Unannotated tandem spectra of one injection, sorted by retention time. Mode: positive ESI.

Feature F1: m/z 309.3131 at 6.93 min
247.091(100)
180.068(96)
179.109(93)
151.114(91)
295.229(87)
117.087(85)
177.122(85)
191.082(84)
307.263(82)
156.138(80)
123.084(78)
223.129(73)
283.168(73)
228.081(65)
240.067(65)
307.138(65)
265.173(64)

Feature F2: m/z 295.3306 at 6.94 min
179.142(100)
249.184(72)
293.244(19)
180.144(16)
160.134(13)
250.183(12)
123.076(11)
117.072(11)
135.113(10)
221.188(9)
293.204(9)
181.125(8)
203.176(7)
177.160(7)
231.171(7)
172.125(7)
293.171(7)
140.078(6)

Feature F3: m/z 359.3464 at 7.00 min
357.203(100)
357.095(37)
343.220(18)
105.071(16)
357.145(16)
220.941(15)
288.926(15)
285.190(15)
284.042(12)
308.041(11)
319.138(11)
167.075(10)
284.351(10)
207.100(10)
275.206(10)
317.170(10)
232.112(10)
233.153(10)

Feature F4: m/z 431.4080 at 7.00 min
429.260(100)
311.291(54)
226.951(44)
366.361(38)
295.718(35)
145.100(34)
403.863(32)
158.967(31)
392.119(30)
385.204(29)
173.133(29)
230.962(29)
267.211(29)
299.831(28)
323.812(28)
394.182(28)
149.094(27)
117.074(26)

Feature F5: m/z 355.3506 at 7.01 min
151.108(100)
294.204(54)
197.155(52)
319.225(40)
93.069(38)
149.094(38)
134.112(35)
307.224(35)
293.208(33)
105.071(31)
183.114(31)
133.098(29)
157.093(29)
177.083(29)
173.133(26)
280.192(26)
207.131(26)
341.033(26)

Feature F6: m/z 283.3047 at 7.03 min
265.079(100)
136.034(85)
175.110(77)
197.158(73)
189.126(72)
173.128(70)
244.305(68)
179.138(65)
231.128(65)
247.243(63)
183.071(58)
281.128(58)

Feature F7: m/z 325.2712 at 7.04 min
286.308(100)
323.198(69)
119.086(66)
302.040(56)
267.216(46)
111.118(44)
283.164(42)
319.174(42)
285.273(41)
145.100(40)
53.023(40)
159.004(40)
283.041(39)
286.115(38)
197.136(37)
241.193(37)
287.233(37)
256.931(36)

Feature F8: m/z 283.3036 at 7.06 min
156.135(100)
269.131(100)
243.134(98)
152.161(93)
209.048(83)
131.983(78)
159.137(77)
195.104(77)
204.113(77)
197.150(75)
140.111(73)
240.242(72)
256.114(72)
281.249(68)
119.080(65)
193.192(65)
160.983(62)
139.065(60)

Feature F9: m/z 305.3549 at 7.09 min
135.115(100)
259.203(68)
149.129(54)
107.085(46)
121.098(42)
151.114(40)
133.100(37)
260.208(35)
117.067(34)
185.132(31)
161.134(30)
172.119(28)
175.152(28)
109.100(28)
241.196(28)
105.069(27)
119.089(27)
131.081(26)

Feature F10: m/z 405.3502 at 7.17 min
403.241(100)
235.101(78)
389.253(59)
137.094(48)
203.143(46)
227.102(44)
185.085(44)
236.087(44)
315.160(44)
357.201(44)
329.205(43)
345.224(43)
403.372(42)
105.070(41)
151.110(40)
259.127(40)
389.192(40)
226.908(39)

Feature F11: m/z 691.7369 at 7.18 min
369.239(100)
345.239(72)
370.242(32)
346.245(18)
309.220(13)
371.241(10)
373.231(8)
348.208(7)
310.221(6)
347.251(5)
367.223(5)
187.112(5)
259.156(4)
262.163(4)
689.360(4)
356.036(4)
381.143(4)
342.213(4)

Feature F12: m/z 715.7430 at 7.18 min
369.238(100)
370.243(25)
309.218(16)
311.224(5)
712.436(4)
371.247(4)
310.224(4)
391.230(3)
673.438(3)
381.197(3)
397.256(3)
423.243(3)
411.246(3)
172.117(3)
237.114(3)
369.309(3)
150.133(3)

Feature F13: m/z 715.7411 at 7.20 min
369.240(100)
370.244(27)
309.219(15)
149.057(7)
159.085(6)
137.059(6)
374.257(6)
325.798(6)
172.080(5)
355.225(5)
615.544(5)
213.166(5)
149.123(5)
310.223(5)
119.089(5)
234.090(5)
390.266(5)
713.377(5)

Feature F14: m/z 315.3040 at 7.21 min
313.211(100)
239.108(75)
299.197(67)
243.075(51)
180.071(48)
184.895(48)
203.148(47)
174.989(42)
203.851(40)
183.109(37)
180.942(36)
131.068(34)
137.094(34)
313.272(33)
139.070(33)
175.097(32)
210.951(32)
259.168(32)

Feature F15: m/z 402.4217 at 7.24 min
234.093(100)
235.095(78)
172.115(69)
186.122(36)
341.201(34)
327.231(33)
241.153(32)
361.094(32)
399.205(32)
127.132(28)
169.099(27)
179.140(27)
127.112(26)
189.129(26)
386.241(25)
289.185(25)
325.148(25)
399.310(25)

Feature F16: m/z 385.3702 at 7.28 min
339.192(100)
340.194(23)
323.193(18)
257.148(17)
367.222(14)
383.218(13)
181.081(13)
338.175(11)
258.155(11)
311.204(11)
327.197(11)
241.156(8)
285.143(8)
299.194(8)
289.189(7)
155.110(7)
298.186(7)
345.248(7)

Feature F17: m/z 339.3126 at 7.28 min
293.210(100)
294.215(26)
195.135(18)
295.219(12)
189.140(8)
137.099(7)
199.135(7)
305.244(7)
211.125(6)
269.154(6)
185.112(6)
219.214(6)
119.085(6)
147.116(6)
107.086(6)
196.131(6)
214.151(6)
295.185(5)

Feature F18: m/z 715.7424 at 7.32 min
369.239(100)
370.241(48)
367.220(11)
712.434(10)
318.944(8)
316.139(8)
349.174(7)
504.844(7)
385.235(6)
412.890(6)
444.178(6)
558.327(6)
426.244(6)
451.842(6)
398.183(6)
495.279(6)
186.017(6)
501.149(6)

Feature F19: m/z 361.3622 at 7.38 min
359.219(100)
315.193(94)
234.158(40)
316.195(19)
343.224(13)
275.159(12)
341.205(12)
344.226(11)
273.180(8)
342.210(8)
275.197(7)
288.193(7)
235.125(6)
314.184(6)
223.132(6)
303.192(6)
245.157(6)
194.128(5)

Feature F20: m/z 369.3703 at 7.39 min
367.224(100)
284.214(10)
293.209(10)
367.280(9)
309.219(9)
302.926(8)
166.084(8)
184.007(7)
146.099(7)
208.103(7)
352.187(7)
175.148(7)
229.191(7)
305.835(7)
327.229(7)
187.053(7)
169.108(7)
284.878(7)

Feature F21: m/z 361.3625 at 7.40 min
359.218(100)
315.192(86)
275.161(85)
234.157(69)
343.225(31)
273.144(27)
341.203(27)
263.158(23)
276.165(16)
293.206(12)
316.199(12)
304.236(10)
285.185(10)
273.178(10)
235.161(9)
226.944(9)
207.140(9)
274.149(9)

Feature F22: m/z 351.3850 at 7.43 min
349.186(100)
335.275(26)
149.023(24)
261.132(22)
275.087(21)
309.202(20)
326.064(20)
349.335(20)
218.173(19)
311.191(19)
195.076(18)
237.177(17)
335.865(17)
349.268(17)
277.177(17)
163.115(16)
189.983(16)
313.287(16)

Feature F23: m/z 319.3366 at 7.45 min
317.206(100)
275.199(67)
239.103(47)
123.082(44)
162.004(41)
105.084(41)
257.196(41)
163.112(38)
161.135(37)
284.139(37)
156.132(34)
183.125(33)
189.085(32)
133.098(32)
224.069(31)
151.112(30)
251.901(30)
267.208(30)

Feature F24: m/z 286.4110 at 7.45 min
207.105(100)
270.228(100)
241.196(89)
146.104(79)
190.151(71)
105.054(69)
157.098(69)
242.108(69)
189.162(67)
210.120(66)
284.316(66)
229.157(64)
229.100(62)
220.941(61)
158.105(59)
211.064(57)
272.106(57)
185.135(54)

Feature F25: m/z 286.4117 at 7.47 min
284.326(100)
213.133(81)
109.063(71)
197.225(69)
149.132(68)
116.105(67)
227.090(67)
193.994(65)
209.091(64)
267.211(63)
121.948(62)
177.088(62)
183.122(60)
284.226(56)
185.960(55)
239.149(55)
223.185(54)
230.923(53)

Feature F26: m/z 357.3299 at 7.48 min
355.278(100)
341.905(90)
355.229(89)
227.060(80)
220.933(79)
265.215(79)
131.086(73)
161.134(70)
95.085(68)
76.057(65)
323.250(65)
198.156(63)
247.196(63)
250.105(63)
155.102(62)
235.165(62)
276.206(61)
151.110(59)

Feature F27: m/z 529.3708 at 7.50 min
172.114(100)
471.099(26)
469.211(21)
288.034(21)
116.054(21)
327.931(20)
343.215(19)
160.130(17)
527.325(17)
469.179(15)
330.262(15)
391.118(15)
502.148(15)
527.265(15)
186.995(13)
286.030(13)
441.121(13)
520.564(13)

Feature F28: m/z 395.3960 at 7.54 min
122.912(100)
155.018(70)
362.692(62)
375.161(61)
168.113(59)
365.699(59)
237.082(58)
255.120(58)
388.283(58)
121.099(55)
283.131(51)
393.712(51)
393.304(50)
257.183(49)
375.280(49)
208.134(47)
316.231(47)
340.178(46)

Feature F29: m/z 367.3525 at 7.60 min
309.216(100)
163.113(34)
327.233(32)
147.119(29)
310.221(22)
145.100(22)
325.250(22)
349.260(21)
365.215(20)
226.174(17)
288.236(16)
365.252(16)
310.884(15)
350.247(15)
177.171(15)
337.257(15)
175.146(14)
306.246(14)

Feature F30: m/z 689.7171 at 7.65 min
343.223(100)
367.224(39)
344.227(22)
369.237(18)
309.219(11)
368.229(11)
370.243(9)
310.224(8)
342.201(6)
344.171(5)
387.247(5)
269.225(5)
176.110(4)
253.189(4)
371.246(4)
156.989(4)
162.126(4)
345.240(4)

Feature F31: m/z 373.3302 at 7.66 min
371.255(100)
311.226(22)
270.228(7)
310.221(6)
119.085(5)
150.046(5)
371.349(5)
143.068(4)
185.129(4)
309.218(4)
313.140(4)
163.093(4)
283.139(4)
165.022(4)
246.891(4)
371.200(4)
261.178(4)
296.301(4)

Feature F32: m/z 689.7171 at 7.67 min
343.223(100)
367.222(42)
344.228(35)
369.244(33)
371.253(28)
309.220(27)
344.168(21)
196.109(19)
310.224(19)
370.240(15)
341.215(13)
337.108(10)
139.132(8)
270.243(8)
346.181(7)
119.085(7)
345.284(7)
319.240(7)

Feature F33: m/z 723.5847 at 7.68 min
377.077(100)
378.083(42)
367.225(20)
379.071(17)
372.259(16)
369.241(15)
371.255(12)
375.257(12)
380.085(10)
385.155(9)
277.165(8)
156.134(8)
381.210(8)
387.043(8)
329.216(8)
377.137(8)
667.366(8)
309.218(8)

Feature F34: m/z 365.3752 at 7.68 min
309.218(100)
269.220(14)
159.117(11)
325.209(10)
199.143(9)
327.227(9)
363.159(9)
135.117(8)
363.247(7)
226.959(7)
287.242(7)
227.187(7)
192.011(6)
356.157(6)
343.226(5)
225.131(5)
136.116(5)
187.105(5)

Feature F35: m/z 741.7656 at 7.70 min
395.252(100)
369.239(86)
309.218(55)
370.243(33)
310.220(31)
371.246(20)
396.252(18)
414.236(13)
581.166(10)
347.314(10)
159.081(10)
303.152(10)
424.916(10)
288.927(10)
385.241(10)
163.121(9)
347.249(9)
320.870(9)

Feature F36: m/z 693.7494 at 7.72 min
369.240(100)
309.218(70)
370.241(26)
310.218(22)
347.252(11)
395.257(8)
213.160(8)
227.180(8)
269.238(7)
345.177(6)
177.131(6)
143.917(6)
335.218(5)
367.226(5)
287.231(5)
402.163(5)
371.245(5)
149.128(4)

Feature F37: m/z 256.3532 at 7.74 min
117.072(100)
156.140(95)
102.096(90)
149.094(88)
189.080(83)
105.070(81)
120.909(81)
236.958(79)
187.167(78)
190.088(78)
218.112(78)
131.082(74)
184.088(71)
200.204(71)
218.938(67)
175.172(64)
219.000(64)
185.126(60)

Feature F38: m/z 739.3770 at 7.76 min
172.115(100)
401.026(99)
403.022(63)
116.053(31)
402.022(30)
173.120(26)
419.035(15)
200.952(14)
404.025(13)
369.237(13)
406.187(13)
196.107(10)
118.048(9)
314.936(9)
395.267(9)
380.166(9)
368.278(8)
405.034(8)

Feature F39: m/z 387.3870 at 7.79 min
385.233(100)
371.220(84)
341.207(55)
341.132(53)
198.147(42)
309.085(40)
385.298(40)
213.146(39)
225.183(39)
231.139(39)
329.210(39)
117.071(38)
241.087(38)
63.899(36)
385.801(36)
156.148(35)
339.113(35)
143.088(34)

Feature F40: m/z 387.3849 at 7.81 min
385.234(100)
385.293(22)
342.152(17)
173.134(15)
384.706(15)
133.063(14)
310.320(14)
197.134(13)
167.065(13)
249.999(13)
223.128(13)
143.097(13)
349.248(12)
330.332(12)
369.228(12)
276.993(12)
325.216(12)
235.066(12)

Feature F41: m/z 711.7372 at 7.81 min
367.235(100)
371.253(21)
368.238(18)
172.112(8)
369.237(7)
395.252(6)
365.271(4)

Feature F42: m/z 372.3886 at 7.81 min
370.239(100)
205.127(61)
309.178(59)
362.390(56)
248.146(51)
288.196(51)
326.249(51)
300.060(48)
340.180(48)
325.218(47)
147.111(45)
243.204(45)
315.193(45)
111.047(44)
125.095(44)
309.206(44)
197.134(43)
328.022(42)

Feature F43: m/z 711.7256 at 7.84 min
367.228(100)
368.227(35)
371.255(31)
361.231(19)
343.225(15)
362.243(14)
395.255(14)
369.226(13)
709.444(8)
596.081(7)
341.215(7)
363.237(7)
193.159(7)
229.954(6)
219.100(6)
270.969(6)
645.296(6)
396.259(5)

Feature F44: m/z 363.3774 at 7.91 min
275.162(100)
276.163(31)
361.233(16)
346.244(14)
303.228(12)
345.239(11)
277.163(10)
247.166(10)
322.274(10)
223.131(10)
245.152(9)
347.250(9)
277.214(9)
179.104(8)
205.101(7)
110.045(7)
143.083(7)
149.138(7)

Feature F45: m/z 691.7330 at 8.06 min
345.239(100)
369.239(98)
370.243(24)
346.244(17)
371.244(7)
307.224(4)
347.246(4)
367.221(3)

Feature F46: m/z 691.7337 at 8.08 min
345.239(100)
369.238(59)
346.241(23)
370.240(16)
367.225(13)
307.223(9)
413.242(6)
613.450(6)
684.352(6)
368.223(6)
304.227(6)
298.246(5)
507.334(5)
689.614(5)
132.982(5)
161.094(5)
688.527(5)
353.252(5)

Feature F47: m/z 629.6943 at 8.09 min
345.240(100)
346.243(30)
307.223(19)
347.245(6)
308.229(4)

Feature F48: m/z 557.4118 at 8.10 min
172.115(100)
116.052(38)
555.354(28)
459.339(26)
473.114(24)
471.107(22)
145.989(18)
194.012(18)
204.062(18)
223.159(18)
102.982(17)
356.810(17)
213.102(17)
374.172(17)
527.339(17)
518.078(16)
150.016(16)
191.063(16)

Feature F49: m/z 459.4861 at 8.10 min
404.275(100)
457.350(100)
283.210(92)
177.127(84)
403.258(79)
445.236(79)
173.090(74)
171.087(67)
347.195(67)
230.168(65)
131.167(62)
147.085(62)
105.068(59)
132.088(58)
165.088(56)
308.234(56)
201.162(55)
135.087(54)

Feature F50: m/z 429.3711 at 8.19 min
232.101(100)
226.956(95)
307.223(72)
126.116(69)
205.191(66)
413.265(63)
207.988(62)
265.176(59)
314.062(59)
405.881(59)
169.105(58)
200.136(58)
383.234(58)
125.093(56)
226.128(56)
395.427(55)
401.759(55)
425.223(55)

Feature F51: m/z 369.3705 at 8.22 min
327.230(100)
328.230(36)
345.238(15)
346.240(14)
326.999(9)
180.133(9)
334.278(9)
350.292(8)
314.334(8)
187.145(7)
229.031(7)
326.115(7)
326.312(7)
342.008(7)
324.338(7)
329.204(7)
277.213(7)
327.712(7)

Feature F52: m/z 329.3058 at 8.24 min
251.142(100)
105.069(21)
252.144(16)
327.227(14)
286.314(12)
214.017(5)
173.092(5)
176.052(5)
131.083(5)
253.154(5)
287.315(5)
141.001(4)
210.100(4)
179.083(4)
147.079(4)
153.075(4)
251.072(4)
210.138(4)

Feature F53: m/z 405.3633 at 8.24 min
327.175(100)
328.178(37)
391.204(32)
235.112(30)
313.158(24)
249.125(22)
105.071(22)
327.226(20)
392.205(18)
403.281(12)
227.174(11)
132.061(11)
105.033(10)
301.149(10)
337.200(10)
122.104(9)
207.074(9)
189.811(9)

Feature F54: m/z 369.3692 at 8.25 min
367.259(100)
327.225(86)
328.236(70)
309.219(39)
202.768(31)
366.446(30)
268.251(29)
207.135(28)
145.100(26)
223.138(26)
224.102(25)
321.244(25)
328.073(25)
341.104(25)
350.263(25)
299.188(24)
356.366(24)
133.096(23)

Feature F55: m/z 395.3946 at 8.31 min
393.207(100)
282.890(27)
328.815(26)
105.068(23)
193.084(23)
165.088(21)
183.104(20)
161.129(19)
277.144(19)
393.162(19)
351.276(19)
372.929(19)
261.107(18)
299.284(18)
347.008(18)
324.872(17)
351.235(15)

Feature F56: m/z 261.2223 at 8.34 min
224.084(100)
223.094(56)
232.100(52)
139.041(48)
240.134(45)
259.280(45)
146.853(43)
259.198(42)
163.148(41)
154.017(38)
107.082(37)
164.939(37)
175.110(37)

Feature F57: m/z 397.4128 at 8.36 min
395.251(100)
194.130(48)
139.034(40)
203.051(39)
356.178(39)
214.920(38)
329.157(37)
378.335(36)
363.325(35)
211.148(34)
303.220(34)
380.245(34)
394.214(34)
231.171(34)
186.976(33)
357.195(32)
269.846(31)
361.813(30)

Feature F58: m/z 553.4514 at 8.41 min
551.355(100)
551.263(33)
550.344(28)
384.875(23)
467.272(22)
93.130(22)
158.969(21)
419.187(20)
509.978(20)
537.385(20)
156.135(20)
149.132(19)
396.203(19)
472.014(18)
507.358(18)
301.179(17)
515.339(17)
216.916(17)

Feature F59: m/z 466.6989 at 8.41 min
349.179(100)
464.305(89)
463.794(86)
135.010(82)
109.101(80)
317.105(78)
396.250(71)
463.276(69)
252.906(66)
439.201(65)
453.119(65)
154.078(63)
260.968(63)
242.279(62)
465.119(60)
463.310(58)
142.084(57)
307.213(55)

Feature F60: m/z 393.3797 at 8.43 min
271.718(100)
245.114(88)
375.132(85)
293.218(80)
345.178(78)
333.034(77)
347.734(77)
221.147(75)
326.257(72)
125.054(70)
251.048(70)
307.226(70)
308.242(70)
351.148(70)
111.077(68)
289.154(68)
119.084(67)
237.168(67)

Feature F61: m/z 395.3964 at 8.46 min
393.238(100)
393.094(11)
255.978(10)
299.166(9)
188.101(9)
143.079(8)
273.192(8)
338.198(7)
259.947(7)
314.968(6)
229.033(6)
357.203(6)
183.114(6)
269.192(6)
311.254(6)
364.299(6)
253.191(6)
369.868(6)

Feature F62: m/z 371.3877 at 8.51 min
369.238(100)
369.301(22)
178.940(17)
147.078(17)
190.128(16)
331.260(15)
278.907(15)
309.222(15)
201.161(14)
143.086(14)
165.079(14)
281.181(14)
307.226(14)
193.235(13)
222.154(13)
245.057(13)
257.971(13)
177.114(12)

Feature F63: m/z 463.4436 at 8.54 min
296.207(100)
399.208(96)
105.023(66)
113.102(58)
131.088(55)
398.908(55)
218.078(53)
380.217(52)
427.908(52)
162.117(49)
254.151(48)
330.917(48)
334.040(48)
205.125(47)
242.296(47)
165.128(46)
199.104(46)
194.005(45)

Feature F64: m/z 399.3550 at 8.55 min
156.137(100)
243.073(74)

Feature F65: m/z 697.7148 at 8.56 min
399.212(100)
400.213(28)
401.211(12)
244.076(6)
659.284(5)
156.139(4)
695.426(4)
424.901(4)
362.928(3)
694.373(3)

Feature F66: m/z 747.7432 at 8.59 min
399.210(100)
400.217(32)
401.213(15)
369.245(8)
709.366(6)
232.983(6)
268.022(5)
372.202(5)
372.266(5)
233.116(5)
339.283(5)
345.863(5)
641.407(5)
273.229(5)
283.264(5)
130.990(5)
178.114(5)
440.223(5)

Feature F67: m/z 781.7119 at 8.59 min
401.209(100)
399.212(84)
400.215(76)
402.210(63)
403.211(14)

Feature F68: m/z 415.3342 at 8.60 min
156.139(100)
396.203(70)
172.112(50)
351.999(42)
373.205(40)
413.334(38)
294.887(38)
357.222(37)
149.026(33)
359.240(32)
373.317(32)
395.233(31)
231.080(30)
309.183(30)
326.193(30)
349.176(30)
372.082(29)
397.701(29)

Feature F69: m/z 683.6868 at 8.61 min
399.211(100)
400.214(29)
401.208(14)

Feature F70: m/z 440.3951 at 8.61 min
399.211(100)
400.214(21)
401.203(13)
437.225(6)
401.312(6)
438.241(6)
137.140(5)
243.080(5)
179.123(5)
313.815(5)
376.224(5)
235.135(4)
308.337(4)
156.135(4)
359.225(4)
378.218(4)
402.720(4)
403.767(4)

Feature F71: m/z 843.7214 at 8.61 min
399.213(100)
466.537(59)
467.541(29)
400.216(20)
226.951(11)
245.145(10)
536.762(8)
800.768(8)
288.921(8)
331.837(8)
401.205(8)
461.184(8)
468.343(8)
775.440(8)
131.889(8)
220.935(8)
282.190(8)
840.485(8)

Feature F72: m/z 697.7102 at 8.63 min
399.211(100)
400.216(19)
401.204(15)
158.960(7)
402.213(7)
430.917(6)
415.281(5)
694.493(5)
225.076(5)
669.373(5)
90.051(4)
237.131(4)
424.900(4)
266.207(4)
507.232(4)
152.072(4)
243.071(4)
560.932(4)

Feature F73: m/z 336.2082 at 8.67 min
172.115(100)
286.033(28)
268.024(22)
288.036(16)
116.050(11)
270.017(8)
174.106(7)
151.110(7)
173.126(6)
269.028(6)
121.066(5)
287.034(5)
316.693(5)
184.916(5)
258.271(5)
129.990(4)
166.878(4)
332.383(4)

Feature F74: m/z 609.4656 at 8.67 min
336.087(100)
172.115(87)
338.086(61)
471.103(57)
473.098(40)
472.105(28)
116.052(25)
337.090(19)
339.086(17)
286.033(17)
268.026(13)
270.020(11)
288.029(11)
287.035(10)
474.103(9)
340.089(9)
174.108(8)
173.118(8)

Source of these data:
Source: Cyanobacteria
Acquired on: maXis
Preparation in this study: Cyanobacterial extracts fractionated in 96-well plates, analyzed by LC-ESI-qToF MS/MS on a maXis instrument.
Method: LC-ESI-qToF MS/MS, maXis
Study: Cyanobacteria
MassIVE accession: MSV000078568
